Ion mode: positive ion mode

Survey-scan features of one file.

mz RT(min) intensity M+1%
552.9 65.52 3.4e5 -
445.2 65.52 2.9e5 -
500.5 65.52 2.4e5 -
621.0 65.52 2.4e5 -
583.8 65.52 2.2e5 -
798.3 65.52 2.1e5 -
640.7 65.52 2.0e5 -
554.2 65.56 2.1e5 -
568.4 65.61 4.2e5 -
545.2 65.61 3.9e5 -
589.6 65.61 3.0e5 -
847.5 65.61 2.2e5 -
687.0 65.61 2.1e5 -
591.1 65.61 2.1e5 -
797.6 65.61 1.9e5 -
490.9 65.61 1.9e5 -
463.2 65.61 1.8e5 -
599.2 65.65 4.0e5 -
746.7 65.65 2.4e5 -
601.2 65.65 2.4e5 -
618.9 65.65 2.2e5 -
668.9 65.65 2.0e5 -
672.0 65.65 1.9e5 -
613.2 65.69 3.7e5 -
648.9 65.69 3.6e5 -
635.1 65.69 3.4e5 -
614.2 65.69 3.1e5 -
631.2 65.69 2.7e5 -
615.4 65.69 2.7e5 -
645.8 65.69 2.2e5 -
541.2 65.69 2.0e5 -
702.4 65.69 1.9e5 -
603.2 65.74 3.3e5 -
750.7 65.74 2.9e5 76
461.9 65.74 2.9e5 -
774.9 65.74 2.5e5 -
835.2 65.74 2.4e5 -
690.7 65.74 2.3e5 -
623.8 65.74 2.3e5 -
780.4 65.74 2.2e5 -
